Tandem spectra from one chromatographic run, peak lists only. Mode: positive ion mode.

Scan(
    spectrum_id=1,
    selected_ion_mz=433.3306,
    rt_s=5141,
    mass=[127.068, 141.139, 149.047, 209.004, 210.942, 274.142, 275.135, 283.267, 289.189, 290.190, 293.247, 307.253, 318.955, 319.966, 320.951, 322.086, 322.957, 323.922, 345.119, 357.395, 359.209, 373.362, 374.166, 375.395, 387.411, 390.293, 397.429, 405.326, 415.336, 416.317, 417.127],
    I=[12, 12, 5, 8, 8, 2, 20, 2, 27, 1, 7, 7, 13, 1, 100, 12, 69, 9, 3, 1, 1, 3, 1, 1, 2, 3, 3, 2, 22, 13, 2]
)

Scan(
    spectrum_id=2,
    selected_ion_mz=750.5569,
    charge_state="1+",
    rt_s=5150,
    mass=[361.340, 364.403, 387.242, 388.242, 390.335, 392.408, 420.187, 494.452, 518.684, 520.634, 534.831, 576.560, 602.926, 607.459, 609.739, 618.624, 623.507, 625.787, 626.753, 652.693, 661.454, 663.597, 664.931, 665.589, 666.326, 676.546, 682.409, 690.509, 691.362, 692.566, 693.588, 707.720, 708.711, 732.674, 733.684, 740.761],
    I=[19, 37, 16, 9, 28, 14, 8, 10, 9, 13, 8, 17, 12, 12, 10, 10, 8, 7, 20, 15, 8, 10, 14, 25, 21, 24, 13, 10, 12, 21, 8, 11, 11, 100, 45, 10]
)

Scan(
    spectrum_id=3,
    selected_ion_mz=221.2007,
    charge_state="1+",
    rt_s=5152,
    mass=[105.027, 109.099, 123.842, 161.084, 163.174, 165.194, 166.154, 180.079, 183.059, 191.043, 193.249, 203.190, 204.111],
    I=[2, 2, 6, 11, 5, 26, 1, 6, 3, 2, 2, 100, 26]
)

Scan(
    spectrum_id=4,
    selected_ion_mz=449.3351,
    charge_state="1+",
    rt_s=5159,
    mass=[85.114, 123.103, 141.107, 142.181, 149.077, 151.168, 221.178, 237.146, 250.270, 289.260, 290.189, 291.253, 293.314, 295.089, 307.283, 308.265, 309.308, 321.258, 323.326, 337.403, 347.413, 361.330, 364.081, 375.429, 386.985, 389.324, 390.406, 391.341, 398.451, 403.422, 405.348, 408.029, 430.452, 431.458, 432.289, 433.112],
    I=[7, 4, 38, 29, 5, 3, 3, 3, 3, 16, 57, 62, 3, 3, 3, 19, 21, 3, 8, 5, 3, 5, 7, 5, 3, 20, 6, 16, 4, 9, 6, 5, 3, 100, 17, 23]
)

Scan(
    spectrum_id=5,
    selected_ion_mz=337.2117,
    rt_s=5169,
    mass=[109.102, 162.131, 167.821, 169.202, 179.139, 181.153, 183.143, 193.195, 197.230, 205.224, 207.226, 209.256, 215.208, 217.841, 221.137, 223.284, 225.234, 227.222, 229.253, 231.161, 233.277, 234.269, 239.281, 241.216, 249.214, 253.220, 257.023, 277.263, 279.172, 283.248, 291.329, 293.282, 295.125, 296.202, 301.347, 302.221],
    I=[11, 13, 17, 40, 22, 19, 12, 26, 27, 15, 25, 42, 8, 7, 9, 15, 21, 28, 23, 17, 9, 26, 11, 16, 38, 37, 7, 100, 33, 13, 40, 42, 55, 6, 31, 34]
)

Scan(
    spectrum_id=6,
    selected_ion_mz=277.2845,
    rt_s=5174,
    mass=[132.133, 132.907, 146.153, 149.128, 195.167, 203.165, 219.124, 221.173, 233.279, 235.282, 236.271, 259.235, 260.208],
    I=[33, 1, 100, 2, 2, 6, 2, 5, 1, 7, 1, 13, 2]
)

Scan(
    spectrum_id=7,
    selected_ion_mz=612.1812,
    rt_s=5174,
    mass=[149.044, 150.042, 151.041, 167.055, 221.083, 222.085, 223.079, 239.094, 240.095, 241.090, 268.994, 281.050, 282.050, 283.048, 283.263, 285.009, 286.008, 287.006, 299.061, 300.060, 301.058, 346.974, 355.068, 356.069, 357.066, 357.155, 375.075, 400.983, 401.980, 402.982, 415.036, 416.035, 417.035, 418.993, 420.992, 491.050],
    I=[13, 2, 3, 3, 20, 7, 9, 14, 4, 6, 1, 7, 4, 6, 2, 10, 4, 9, 14, 5, 11, 2, 58, 38, 100, 2, 2, 3, 2, 8, 4, 4, 11, 2, 5, 5]
)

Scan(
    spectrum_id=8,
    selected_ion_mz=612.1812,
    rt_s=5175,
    mass=[221.118, 222.264, 223.173, 267.108, 268.048, 269.071, 281.159, 282.268, 283.123, 355.162, 356.129, 357.096, 357.843, 371.222, 372.230, 373.215, 417.046, 442.359, 490.282, 491.160, 523.526, 527.364, 536.513, 538.646, 551.520, 552.372, 554.671, 576.703, 577.795, 579.207, 593.745, 594.844, 595.514, 603.176, 604.386],
    I=[6, 1, 2, 1, 1, 2, 5, 1, 4, 56, 38, 100, 1, 4, 2, 5, 3, 1, 2, 2, 2, 2, 1, 2, 2, 2, 1, 2, 2, 11, 4, 7, 11, 1, 1]
)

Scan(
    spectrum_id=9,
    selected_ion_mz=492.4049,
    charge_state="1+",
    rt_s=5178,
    mass=[123.121, 211.224, 267.291, 275.181, 307.265, 325.354, 340.394, 343.241, 360.351, 365.371, 367.448, 373.058, 391.335, 405.357, 418.281, 419.424, 421.279, 429.224, 430.505, 432.327, 433.408, 434.292, 435.333, 436.260, 446.209, 447.497, 448.298, 450.665, 451.378, 456.700, 457.474, 460.794, 474.477, 475.471, 483.692, 484.563],
    I=[5, 5, 6, 6, 6, 10, 5, 16, 5, 8, 7, 6, 8, 9, 5, 9, 9, 7, 8, 37, 26, 17, 9, 6, 5, 71, 8, 8, 11, 17, 11, 5, 100, 70, 8, 10]
)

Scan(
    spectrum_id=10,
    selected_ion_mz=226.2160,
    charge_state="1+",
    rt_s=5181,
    mass=[72.027, 86.073, 87.026, 100.123, 122.163, 123.056, 124.142, 126.161, 136.165, 138.121, 141.049, 143.159, 150.143, 154.105, 155.155, 156.053, 162.112, 165.161, 166.042, 167.100, 169.192, 180.154, 183.103, 184.095, 185.089, 190.196, 192.235, 198.133, 208.102, 209.211],
    I=[2, 22, 1, 17, 3, 3, 2, 2, 1, 1, 21, 1, 16, 1, 2, 1, 2, 3, 100, 78, 4, 2, 2, 4, 2, 2, 2, 3, 26, 15]
)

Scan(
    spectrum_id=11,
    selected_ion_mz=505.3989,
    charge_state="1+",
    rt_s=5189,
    mass=[137.168, 219.280, 221.051, 223.157, 275.310, 281.062, 283.147, 284.083, 285.197, 295.197, 297.182, 331.356, 343.204, 350.312, 357.284, 358.057, 397.397, 407.343, 417.290, 419.109, 420.019, 421.022, 428.307, 429.285, 431.307, 445.281, 446.212, 447.439, 461.538, 462.444, 463.568, 469.695, 487.532, 488.410, 489.280, 497.030],
    I=[4, 4, 3, 6, 6, 12, 13, 5, 5, 3, 4, 4, 6, 3, 4, 4, 4, 4, 7, 3, 3, 11, 5, 6, 4, 25, 7, 25, 7, 8, 5, 9, 100, 14, 8, 6]
)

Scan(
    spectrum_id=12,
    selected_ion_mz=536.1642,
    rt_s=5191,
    mass=[147.065, 149.044, 167.055, 221.083, 223.063, 225.042, 239.094, 281.050, 283.030, 297.082, 299.061, 302.907, 320.919, 322.913, 326.964, 341.016, 344.975, 355.069, 358.844, 359.027, 415.035, 417.856, 434.858, 451.859, 476.868, 503.105],
    I=[3, 42, 14, 10, 9, 2, 6, 58, 1, 3, 100, 2, 3, 2, 3, 8, 13, 2, 2, 16, 54, 8, 1, 2, 17, 9]
)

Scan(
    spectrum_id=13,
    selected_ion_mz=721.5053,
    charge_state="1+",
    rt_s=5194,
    mass=[184.112, 353.423, 359.219, 395.351, 477.494, 533.387, 546.556, 573.865, 580.781, 589.832, 595.453, 597.658, 605.791, 606.757, 617.381, 619.759, 623.610, 625.361, 631.726, 636.652, 643.844, 646.850, 647.666, 659.862, 661.655, 662.555, 663.561, 675.674, 677.588, 685.093, 685.836, 690.542, 696.280, 703.591, 704.790, 705.664],
    I=[11, 7, 7, 6, 6, 6, 6, 5, 10, 6, 37, 8, 6, 13, 13, 6, 9, 7, 9, 9, 6, 9, 10, 7, 34, 15, 18, 7, 6, 11, 11, 8, 9, 100, 29, 11]
)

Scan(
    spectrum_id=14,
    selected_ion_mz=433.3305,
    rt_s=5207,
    mass=[98.984, 149.022, 208.952, 210.949, 212.946, 320.918, 322.915, 433.324],
    I=[100, 2, 20, 31, 3, 5, 3, 3]
)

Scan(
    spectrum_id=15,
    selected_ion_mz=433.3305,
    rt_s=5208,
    mass=[99.127, 137.018, 141.099, 149.103, 154.189, 155.132, 209.020, 211.063, 275.118, 289.142, 293.272, 301.374, 307.298, 319.040, 320.942, 322.030, 323.000, 324.016, 343.096, 345.152, 348.169, 349.171, 357.206, 359.374, 373.235, 374.115, 375.326, 387.325, 397.167, 405.355, 415.386, 416.355, 417.115],
    I=[5, 1, 16, 5, 1, 1, 5, 9, 19, 21, 7, 1, 4, 16, 100, 6, 65, 3, 2, 6, 3, 2, 1, 1, 1, 1, 2, 2, 1, 1, 23, 13, 1]
)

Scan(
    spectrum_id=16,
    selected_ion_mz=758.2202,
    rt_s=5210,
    mass=[125.000, 147.066, 149.044, 167.055, 184.072, 207.031, 221.083, 223.062, 225.042, 239.094, 281.050, 283.265, 285.008, 299.061, 324.985, 326.963, 341.016, 344.975, 355.068, 359.027, 400.976, 415.035, 429.088, 475.001],
    I=[3, 1, 25, 9, 100, 1, 14, 1, 13, 9, 21, 1, 7, 36, 1, 2, 15, 9, 15, 27, 1, 15, 3, 2]
)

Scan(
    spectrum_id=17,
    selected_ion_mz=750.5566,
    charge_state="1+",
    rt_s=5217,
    mass=[184.128, 364.346, 385.162, 386.351, 387.303, 390.332, 391.284, 392.382, 415.881, 459.355, 466.365, 501.538, 564.425, 576.860, 580.428, 584.649, 600.918, 606.344, 615.792, 618.616, 626.765, 663.811, 665.647, 671.258, 676.636, 690.647, 692.617, 704.795, 706.481, 707.601, 714.556, 721.698, 723.417, 732.222, 732.885, 733.815],
    I=[5, 34, 5, 8, 20, 15, 7, 6, 6, 5, 7, 5, 5, 8, 7, 6, 8, 9, 6, 6, 17, 7, 8, 5, 7, 6, 10, 9, 8, 12, 12, 5, 5, 8, 100, 28]
)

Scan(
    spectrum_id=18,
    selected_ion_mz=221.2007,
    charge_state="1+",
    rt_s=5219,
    mass=[151.122, 160.926, 165.054, 179.106, 192.161, 193.122, 221.200],
    I=[1, 2, 1, 1, 1, 1, 100]
)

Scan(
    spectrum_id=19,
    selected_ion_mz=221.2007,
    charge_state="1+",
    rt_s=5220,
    mass=[97.094, 147.138, 151.126, 161.165, 162.071, 163.189, 173.173, 177.095, 193.231, 194.092, 203.247, 204.134],
    I=[2, 2, 14, 31, 1, 4, 4, 2, 21, 2, 100, 14]
)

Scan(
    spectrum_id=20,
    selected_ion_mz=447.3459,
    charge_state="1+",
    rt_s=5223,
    mass=[99.098, 141.099, 148.970, 167.060, 289.100, 289.802, 307.212, 307.968, 429.363, 430.332, 431.147],
    I=[12, 61, 4, 1, 100, 3, 31, 2, 4, 1, 7]
)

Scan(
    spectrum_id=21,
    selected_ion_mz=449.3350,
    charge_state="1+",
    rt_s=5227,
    mass=[99.125, 123.137, 141.056, 148.974, 151.139, 171.077, 205.250, 249.200, 289.102, 290.216, 291.157, 301.303, 307.373, 308.239, 309.303, 319.341, 323.237, 353.259, 361.279, 364.152, 365.023, 369.443, 371.325, 373.254, 375.245, 387.424, 389.354, 391.266, 403.460, 406.144, 413.448, 430.317, 431.453, 432.331, 433.146, 440.350],
    I=[6, 3, 41, 4, 4, 5, 3, 4, 16, 51, 76, 3, 8, 20, 18, 4, 8, 4, 6, 7, 4, 4, 4, 4, 7, 6, 19, 18, 8, 5, 14, 5, 100, 20, 27, 3]
)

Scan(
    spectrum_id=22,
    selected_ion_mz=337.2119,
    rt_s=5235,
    mass=[95.085, 104.992, 109.100, 119.027, 123.116, 134.896, 151.147, 153.068, 179.027, 221.112, 236.771, 249.143, 327.231],
    I=[59, 66, 90, 36, 67, 38, 46, 38, 100, 64, 46, 44, 44]
)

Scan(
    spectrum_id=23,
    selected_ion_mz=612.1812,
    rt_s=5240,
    mass=[149.044, 150.043, 151.041, 167.055, 221.084, 222.084, 223.080, 225.045, 239.094, 240.096, 241.091, 281.050, 282.051, 283.047, 285.009, 286.009, 287.006, 299.061, 300.060, 301.058, 344.974, 346.970, 355.069, 356.070, 357.067, 357.155, 373.103, 375.080, 401.982, 402.981, 415.034, 416.037, 417.034, 418.992, 420.990, 491.053],
    I=[15, 2, 3, 5, 21, 7, 9, 2, 14, 4, 5, 8, 3, 6, 9, 3, 8, 13, 6, 12, 2, 2, 67, 36, 100, 2, 1, 2, 2, 8, 3, 4, 13, 2, 5, 7]
)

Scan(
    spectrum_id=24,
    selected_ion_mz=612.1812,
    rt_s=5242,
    mass=[221.152, 222.072, 223.152, 266.981, 268.971, 281.093, 282.031, 283.166, 355.075, 356.073, 357.070, 371.075, 373.156, 417.197, 491.309, 527.312, 536.944, 551.506, 552.504, 553.653, 554.536, 567.501, 577.739, 579.132, 593.762, 594.738, 595.534],
    I=[3, 2, 3, 2, 1, 4, 3, 4, 56, 37, 100, 5, 5, 3, 1, 2, 1, 3, 2, 3, 2, 1, 1, 9, 6, 8, 9]
)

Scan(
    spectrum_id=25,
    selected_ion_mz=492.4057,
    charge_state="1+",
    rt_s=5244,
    mass=[181.122, 191.225, 288.293, 305.307, 343.208, 344.247, 352.388, 361.225, 395.867, 403.302, 404.494, 405.246, 407.268, 408.199, 409.408, 417.309, 418.360, 419.300, 429.430, 430.520, 431.687, 432.367, 433.352, 434.193, 435.363, 437.348, 439.477, 447.484, 450.045, 451.263, 457.425, 474.388, 475.455, 479.708, 483.419, 484.210],
    I=[5, 5, 5, 4, 13, 9, 6, 8, 6, 4, 7, 5, 16, 6, 7, 6, 4, 5, 8, 5, 8, 24, 31, 8, 7, 4, 7, 65, 11, 5, 4, 100, 38, 6, 13, 8]
)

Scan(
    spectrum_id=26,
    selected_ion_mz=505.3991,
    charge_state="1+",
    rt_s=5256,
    mass=[203.139, 209.155, 213.115, 222.977, 281.185, 282.067, 283.169, 299.344, 335.361, 343.159, 349.270, 357.431, 361.432, 363.412, 373.265, 375.371, 378.314, 386.463, 394.156, 403.400, 413.352, 417.339, 419.317, 420.317, 421.070, 431.460, 443.539, 445.463, 447.530, 448.361, 459.426, 461.500, 463.382, 487.472, 489.554, 497.152],
    I=[3, 7, 3, 5, 17, 11, 20, 4, 3, 3, 3, 6, 8, 4, 6, 3, 6, 4, 3, 10, 3, 9, 4, 7, 7, 3, 4, 6, 14, 6, 8, 6, 3, 100, 5, 15]
)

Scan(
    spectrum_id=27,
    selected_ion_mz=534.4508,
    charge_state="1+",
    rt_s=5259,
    mass=[156.061, 163.111, 184.017, 255.177, 297.256, 299.248, 329.281, 339.286, 343.297, 385.158, 387.416, 394.233, 401.268, 403.391, 417.668, 426.252, 433.473, 446.490, 447.414, 462.442, 474.267, 475.011, 475.654, 476.362, 477.245, 490.445, 491.436, 496.280, 498.504, 499.381, 500.419, 503.190, 506.473, 516.431, 517.505, 525.916],
    I=[4, 4, 6, 11, 5, 5, 7, 4, 9, 16, 4, 6, 5, 5, 8, 4, 4, 12, 5, 7, 34, 5, 26, 13, 8, 7, 10, 7, 8, 8, 5, 5, 5, 100, 73, 11]
)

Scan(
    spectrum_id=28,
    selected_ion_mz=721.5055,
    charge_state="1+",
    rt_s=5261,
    mass=[184.037, 352.244, 387.198, 407.459, 437.339, 465.255, 495.786, 505.492, 547.456, 549.288, 551.540, 573.534, 595.521, 597.731, 606.677, 619.164, 633.461, 636.703, 637.399, 645.655, 647.462, 658.578, 661.604, 664.832, 674.863, 675.637, 677.546, 685.748, 686.735, 691.816, 696.773, 703.005, 703.994, 704.803, 705.550, 713.014],
    I=[21, 9, 13, 8, 13, 7, 6, 7, 7, 8, 7, 6, 23, 18, 12, 6, 6, 8, 17, 8, 8, 8, 40, 7, 8, 12, 6, 18, 16, 7, 10, 46, 100, 28, 18, 7]
)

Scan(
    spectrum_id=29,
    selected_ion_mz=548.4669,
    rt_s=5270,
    mass=[106.896, 133.085, 193.195, 202.824, 219.899, 221.117, 257.909, 270.185, 327.211],
    I=[63, 100, 54, 63, 71, 57, 52, 57, 65]
)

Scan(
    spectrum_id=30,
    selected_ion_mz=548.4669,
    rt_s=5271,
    mass=[165.117, 281.292, 306.277, 310.226, 335.278, 337.346, 361.362, 379.444, 436.378, 460.557, 461.446, 463.492, 464.148, 467.407, 470.748, 471.410, 473.447, 475.449, 486.501, 487.556, 488.555, 489.458, 490.441, 491.332, 502.892, 503.555, 504.661, 507.433, 513.452, 519.777, 526.988, 529.740, 530.570, 531.452, 532.345, 540.084],
    I=[5, 7, 10, 6, 7, 6, 11, 7, 8, 8, 7, 16, 6, 8, 7, 15, 7, 98, 8, 11, 22, 25, 26, 9, 7, 8, 6, 8, 18, 7, 11, 24, 100, 89, 11, 28]
)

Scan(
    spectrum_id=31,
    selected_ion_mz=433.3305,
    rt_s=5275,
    mass=[98.984, 149.023, 172.975, 208.952, 210.949, 212.946, 320.918, 322.914],
    I=[100, 1, 1, 26, 31, 4, 6, 4]
)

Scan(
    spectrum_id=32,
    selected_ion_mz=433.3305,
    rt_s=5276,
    mass=[99.138, 127.023, 140.950, 149.097, 154.096, 155.149, 181.103, 209.056, 210.939, 211.891, 273.855, 275.105, 288.090, 289.212, 290.134, 293.272, 302.213, 307.206, 318.996, 320.158, 320.956, 321.997, 322.954, 323.995, 331.223, 344.106, 345.270, 349.169, 371.715, 375.398, 385.855, 389.395, 397.271, 398.398, 415.412, 416.431],
    I=[3, 12, 13, 4, 4, 4, 1, 6, 9, 2, 2, 24, 1, 20, 2, 10, 2, 8, 14, 3, 100, 8, 82, 5, 1, 2, 7, 3, 1, 4, 1, 2, 2, 1, 24, 12]
)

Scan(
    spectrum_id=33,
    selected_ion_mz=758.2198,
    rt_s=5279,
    mass=[146.981, 149.044, 167.055, 184.073, 207.033, 221.083, 223.062, 225.042, 239.094, 281.050, 283.262, 285.009, 295.101, 299.061, 341.016, 344.975, 355.068, 359.027, 400.983, 415.035, 429.087, 475.001, 503.105],
    I=[1, 19, 6, 100, 1, 15, 1, 10, 9, 26, 1, 4, 3, 45, 14, 4, 20, 26, 1, 27, 17, 2, 7]
)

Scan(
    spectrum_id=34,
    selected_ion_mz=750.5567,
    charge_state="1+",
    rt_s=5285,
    mass=[184.141, 283.185, 361.357, 364.264, 386.659, 387.390, 390.327, 417.147, 485.525, 566.903, 576.547, 586.199, 609.734, 611.283, 620.633, 626.739, 632.858, 652.579, 662.844, 663.822, 665.562, 666.422, 674.722, 676.796, 690.006, 690.779, 691.671, 692.667, 707.571, 714.833, 715.897, 721.040, 723.639, 731.829, 732.689, 733.608],
    I=[7, 7, 7, 27, 5, 12, 35, 5, 5, 6, 7, 6, 8, 5, 7, 25, 6, 8, 12, 9, 6, 5, 12, 9, 7, 23, 10, 16, 5, 9, 9, 8, 6, 10, 100, 36]
)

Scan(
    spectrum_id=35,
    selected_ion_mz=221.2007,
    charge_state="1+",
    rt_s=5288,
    mass=[160.926, 165.054, 193.121, 221.200],
    I=[2, 1, 1, 100]
)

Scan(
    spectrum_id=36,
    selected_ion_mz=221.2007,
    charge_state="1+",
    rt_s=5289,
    mass=[113.144, 123.120, 133.107, 137.128, 145.059, 146.183, 151.179, 163.195, 165.173, 177.135, 179.163, 193.055, 204.234],
    I=[15, 25, 11, 23, 9, 7, 13, 42, 28, 23, 100, 54, 35]
)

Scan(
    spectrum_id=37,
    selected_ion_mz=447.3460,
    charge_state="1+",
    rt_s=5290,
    mass=[85.062, 99.040, 141.044, 141.862, 149.027, 287.751, 289.092, 307.168, 429.361, 431.005],
    I=[10, 9, 56, 1, 4, 2, 100, 29, 3, 8]
)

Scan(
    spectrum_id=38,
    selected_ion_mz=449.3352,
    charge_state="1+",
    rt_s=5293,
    mass=[100.094, 124.074, 141.089, 142.126, 149.053, 181.207, 199.184, 237.211, 245.214, 267.289, 277.249, 281.269, 287.163, 289.114, 290.150, 291.201, 305.317, 308.320, 309.185, 346.252, 347.283, 364.312, 365.194, 376.401, 389.337, 391.305, 393.287, 403.394, 404.179, 405.183, 413.289, 414.379, 431.376, 432.207, 433.116, 440.393],
    I=[5, 3, 43, 30, 8, 3, 3, 6, 4, 3, 9, 4, 4, 33, 68, 69, 4, 18, 28, 5, 4, 5, 5, 7, 21, 22, 4, 7, 3, 10, 12, 3, 100, 13, 20, 6]
)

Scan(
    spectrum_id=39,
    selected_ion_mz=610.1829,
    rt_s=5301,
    mass=[149.044, 167.055, 221.083, 225.042, 239.094, 266.998, 281.050, 285.009, 296.330, 297.334, 299.061, 300.325, 301.328, 344.975, 352.393, 353.396, 355.069, 357.391, 400.984, 415.035, 418.994, 591.661, 592.663],
    I=[24, 6, 30, 4, 18, 6, 15, 44, 23, 25, 29, 3, 3, 7, 18, 28, 100, 3, 14, 9, 10, 32, 6]
)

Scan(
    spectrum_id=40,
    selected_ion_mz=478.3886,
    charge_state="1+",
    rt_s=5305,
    mass=[101.085, 109.101, 130.950, 167.993, 234.141, 260.950, 263.901, 304.903, 322.914, 360.838, 396.874, 419.335, 419.852, 460.387, 478.391],
    I=[4, 6, 4, 8, 4, 4, 10, 15, 41, 42, 4, 4, 100, 4, 6]
)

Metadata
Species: Homo sapiens
Mass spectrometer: LTQ Orbitrap Velos
Sample: method: lipidomics LC-MS/MS, HSST3 column, positive mode; time: 12 h; treatment: mock infection (control); material: primary lung fibroblasts
Dataset: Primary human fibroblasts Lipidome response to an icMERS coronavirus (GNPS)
